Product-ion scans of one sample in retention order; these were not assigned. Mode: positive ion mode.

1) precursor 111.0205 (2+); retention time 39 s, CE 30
77.999 22
78.999 8
79.498 30
87.004 42
87.506 4
88.004 100
88.503 76
89.002 24
89.507 5
90.507 8
91.006 8
97.010 17
98.007 4
98.512 5
99.512 36
100.011 16
100.510 10
108.519 2
111.020 3
113.964 11
115.964 12
116.962 5
116.972 3
117.960 3
131.975 6
133.975 10
134.973 3
135.970 2
138.980 6

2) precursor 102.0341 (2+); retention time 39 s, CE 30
49.499 4
56.965 27
58.505 13
61.007 9
67.510 16
70.013 60
70.515 2
76.515 2
79.018 100
79.520 4
81.521 3
88.023 13
90.526 6

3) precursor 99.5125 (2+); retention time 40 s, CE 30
55.018 9
56.965 62
58.961 22
59.061 16
59.941 16
60.044 9
67.510 15
70.013 18
72.045 11
78.999 10
79.018 22
79.498 22
82.014 59
83.013 10
88.004 100
88.503 78
89.002 46
90.508 10
97.010 29
98.007 21
99.512 16
115.965 23
116.770 9
118.035 19
133.975 14
158.696 10

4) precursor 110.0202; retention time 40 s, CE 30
42.034 31
68.982 2
77.999 38
78.999 9
79.018 2
82.014 3
86.007 4
87.004 100
88.004 87
96.010 4
97.010 22
100.024 4
105.003 2

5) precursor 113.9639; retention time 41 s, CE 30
42.034 5
44.050 4
71.940 4
72.937 100
90.001 30
90.948 73
91.001 10
99.006 10
100.006 4
108.959 14
113.964 54

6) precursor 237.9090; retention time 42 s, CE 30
50.965 44
84.960 59
237.909 100

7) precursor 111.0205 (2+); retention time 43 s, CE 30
76.515 3
77.999 30
78.500 3
78.999 8
79.018 2
79.498 10
87.004 90
87.506 7
88.004 100
88.503 43
89.002 25
89.507 6
90.507 6
96.009 3
97.010 26
98.007 6
98.512 10
99.014 2
99.512 32
100.011 6
100.510 9
108.518 2
113.964 19
115.964 10
116.972 3
117.959 2
131.975 9
133.975 8
135.970 2
138.980 5

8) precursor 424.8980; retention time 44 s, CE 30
50.976 3
90.977 100
220.935 95
221.940 2
288.923 10

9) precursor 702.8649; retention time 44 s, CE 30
90.977 15
158.964 30
226.952 100
227.956 2
362.924 2

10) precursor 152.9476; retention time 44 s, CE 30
50.076 27
70.942 31
111.969 100
129.023 36
130.017 37

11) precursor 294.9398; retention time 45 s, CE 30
54.138 12
56.491 13
62.582 13
68.294 12
90.977 100
158.965 19
180.459 12
246.860 13

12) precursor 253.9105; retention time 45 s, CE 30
51.805 7
71.596 6
90.977 100
102.819 7
144.639 6
149.488 6
151.415 6
232.600 5

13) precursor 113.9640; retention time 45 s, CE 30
42.034 2
44.050 7
70.029 2
72.937 84
90.001 13
90.948 100
91.001 5
96.081 3
99.006 5
108.959 38
113.964 58

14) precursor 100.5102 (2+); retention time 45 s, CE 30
55.055 3
56.965 25
58.505 9
58.961 3
59.061 10
67.510 21
70.013 32
74.251 3
76.515 3
79.018 100
88.005 8
88.023 25
89.002 3
90.526 5
94.119 3
148.987 4

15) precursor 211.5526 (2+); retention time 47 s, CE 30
57.034 11
61.029 14
69.034 13
73.029 86
85.029 74
97.029 25
98.976 26
110.013 19
116.013 9
116.986 25
119.018 19
122.012 11
125.018 13
127.039 21
131.018 26
134.997 13
137.018 14
140.023 23
143.018 20
145.050 13
146.023 30
152.023 31
155.029 14
158.997 100
161.029 43
170.034 18
170.997 28
177.007 47
182.034 12
182.997 11
189.007 22
191.040 10
200.045 16
201.008 27
219.018 30
243.019 9

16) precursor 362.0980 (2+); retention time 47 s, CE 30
81.034 7
85.029 81
86.032 10
87.044 11
97.029 27
109.029 7
127.039 29
128.043 9
145.050 23
146.023 15
146.054 8
152.023 11
155.029 8
158.997 16
161.029 18
170.997 7
173.029 7
182.034 93
182.536 11
191.039 100
191.541 11
200.045 54
201.008 9
202.548 10
211.553 9
219.018 37
231.019 11
243.018 14
261.029 39
272.066 34
272.568 8
279.039 16
281.071 15
321.050 17
381.072 30
399.082 35

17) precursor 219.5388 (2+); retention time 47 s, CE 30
54.578 4
57.034 6
61.029 12
69.034 16
73.029 30
85.029 84
86.775 5
87.044 9
89.330 5
91.039 5
97.029 23
98.976 5
99.044 6
109.029 7
121.655 4
127.040 18
132.959 9
140.005 6
145.050 12
155.975 6
161.010 5
167.976 8
170.016 7
174.969 100
175.972 8
176.970 42
186.969 14
188.969 7
198.969 8
206.980 5
216.980 7
234.990 18
236.991 12
237.907 5
261.135 4
437.616 4

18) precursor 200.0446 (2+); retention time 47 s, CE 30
73.029 24
74.097 42
85.029 35
97.028 15
114.972 100
120.788 14
135.946 20
155.975 31
158.962 23
158.997 23
159.947 20
174.969 16
176.970 15
177.956 22
194.945 19
251.172 14
371.959 15

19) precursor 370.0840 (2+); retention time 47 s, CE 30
81.034 8
81.683 3
85.029 79
86.031 4
87.045 4
91.039 6
97.029 21
109.029 4
127.039 23
128.317 3
138.707 3
145.050 14
146.654 4
147.118 7
161.133 5
174.969 16
176.970 3
177.163 4
186.970 5
198.970 8
216.980 10
220.727 3
234.991 13
236.991 4
250.447 4
265.567 4
277.001 100
278.003 8
279.002 15
289.002 8
295.014 5
297.013 5
337.022 8
397.045 39
398.044 4
399.044 14

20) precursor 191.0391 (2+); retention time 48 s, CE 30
57.034 21
58.191 21
61.029 19
71.101 17
72.901 17
73.029 66
81.034 17
85.029 64
87.648 15
97.029 19
97.986 17
98.975 52
110.013 20
112.450 18
119.018 39
129.696 17
130.086 100
139.982 46
146.024 48
158.997 56
167.978 74
170.996 33
189.007 19
201.008 26
218.738 16
219.018 24
319.588 17

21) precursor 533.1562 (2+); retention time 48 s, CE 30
112.493 4
127.040 11
145.051 7
158.998 6
182.034 35
191.039 53
191.542 8
200.045 35
219.019 10
247.874 4
261.028 7
263.061 11
272.066 77
272.568 12
281.072 100
281.573 17
321.049 7
362.099 22
381.074 11
399.082 8
441.091 10
725.489 5

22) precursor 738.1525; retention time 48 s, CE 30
173.962 8
185.962 4
197.961 6
198.969 7
203.972 8
215.972 19
216.979 8
233.983 28
257.982 16
275.993 100
277.001 54
287.996 4
289.005 7
294.004 63
295.009 6
306.004 9
336.013 5
337.022 12
388.093 4
396.036 10
397.045 12
436.049 4
438.051 4
439.056 5
456.057 32
552.815 4
601.469 4

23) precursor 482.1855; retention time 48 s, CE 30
74.097 2
140.069 100
141.072 4
266.999 5

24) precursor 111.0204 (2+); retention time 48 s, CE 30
68.994 2
77.999 38
78.500 2
78.999 9
79.498 3
79.997 2
87.004 100
87.506 9
88.004 84
88.503 10
89.002 21
89.507 7
90.507 7
96.010 4
97.010 20
98.007 5
98.512 11
99.512 29
100.014 2
100.510 8
113.964 24
115.964 10
116.972 2
117.960 2
131.975 10
133.975 9
138.980 5

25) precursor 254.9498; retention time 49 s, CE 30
55.941 100
61.999 96
90.949 82
163.092 89

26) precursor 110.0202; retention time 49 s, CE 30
42.034 20
77.999 35
86.007 4
87.004 100
88.004 27
96.010 4
97.010 8

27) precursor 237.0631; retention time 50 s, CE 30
55.934 23
58.037 3
62.944 3
71.934 3
73.029 4
73.878 4
85.029 7
117.021 6
131.002 7
147.031 6
149.013 4
151.923 4
169.934 77
170.933 4
174.140 3
185.930 7
191.023 18
192.950 4
195.913 5
203.940 8
213.923 100
213.949 5
214.924 3
231.934 7

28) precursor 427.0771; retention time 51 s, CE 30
127.037 27
158.997 59
170.996 31
243.018 92
261.029 100
270.907 22
279.039 34
315.932 21

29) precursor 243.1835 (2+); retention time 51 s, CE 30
57.070 5
58.065 2
62.060 20
81.070 9
85.065 5
102.092 100
103.095 4
123.117 36
124.121 3
128.107 4
164.610 3
184.170 2
193.139 18
193.640 4
202.108 8
243.184 11
302.197 50
303.200 8
324.218 3
345.239 9
424.307 8

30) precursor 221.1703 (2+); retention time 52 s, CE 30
57.070 4
58.065 76
59.069 4
60.081 5
62.060 36
72.415 4
75.741 4
81.070 15
84.081 5
102.092 100
103.095 5
123.117 69
124.120 6
128.108 5
140.143 10
157.677 4
163.039 28
171.125 6
171.628 5
178.123 6
201.607 4
202.110 4
221.170 19
258.171 90
259.175 6
302.197 18
380.281 17
424.304 3

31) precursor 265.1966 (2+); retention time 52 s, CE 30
57.070 8
60.960 9
62.060 19
63.861 10
64.796 8
67.769 8
81.070 20
87.103 9
102.092 100
103.095 11
110.932 9
123.117 55
136.063 10
144.102 9
145.039 8
146.118 32
164.609 9
192.214 10
202.109 13
209.266 10
246.137 10
265.197 13
302.196 19
346.223 38

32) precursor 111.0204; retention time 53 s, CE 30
42.034 26
77.999 30
78.999 5
87.004 100
88.004 73
89.002 19
96.010 5
97.010 22
98.008 6

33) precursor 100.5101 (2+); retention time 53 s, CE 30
49.962 5
55.054 7
56.965 32
58.505 8
59.061 37
60.101 4
67.510 21
70.013 36
72.347 4
76.515 8
79.018 100
88.023 23
90.526 8
91.039 5
106.031 6
113.634 4
146.036 4
160.180 5

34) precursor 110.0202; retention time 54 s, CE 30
42.034 22
77.999 38
78.999 3
86.007 3
87.004 100
88.004 26
94.012 2
96.010 4
97.010 7

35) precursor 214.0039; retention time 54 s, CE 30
114.972 100
185.924 84
211.064 85

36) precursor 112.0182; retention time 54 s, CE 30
42.034 25
70.942 2
78.999 9
79.997 5
88.005 100
89.002 63
90.001 5
95.012 2
97.010 28
98.007 18
100.012 5
101.011 2

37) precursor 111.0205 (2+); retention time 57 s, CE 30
77.999 38
78.500 3
78.999 5
79.498 2
87.004 100
87.505 10
88.004 71
88.503 7
89.002 16
89.507 11
90.507 5
96.010 3
97.010 15
98.007 4
98.512 13
99.014 2
99.512 28
100.013 3
100.510 7
108.518 2
111.020 3
113.964 23
115.964 8
116.972 2
117.960 2
131.975 11
133.975 6
138.980 4

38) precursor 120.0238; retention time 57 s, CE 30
57.017 16
73.084 21
94.084 19
120.024 100

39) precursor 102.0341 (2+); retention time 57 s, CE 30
56.965 25
58.505 8
61.007 3
67.510 19
70.013 37
76.515 4
79.018 100
79.520 4
81.521 9
86.026 5
88.023 15
90.028 2
90.526 21
99.034 4
99.531 2
102.034 4

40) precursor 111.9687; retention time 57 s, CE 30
42.034 21
70.942 2
78.999 8
79.997 3
88.004 100
89.002 49
90.001 4
97.010 30
98.007 15
100.013 4

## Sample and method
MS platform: Thermo Orbitrap Exploris 120
Sample: method: positive ion mode; material: sterilized milk culture; treatment: thermophilic isolate inoculated, 55 C for 48 hours; group: thermophile; strain: isolate GR1; chromatography: Reversed phase; ACQUITY UPLC HSS T3 (150 x 2.1mm,1.8um)
Study: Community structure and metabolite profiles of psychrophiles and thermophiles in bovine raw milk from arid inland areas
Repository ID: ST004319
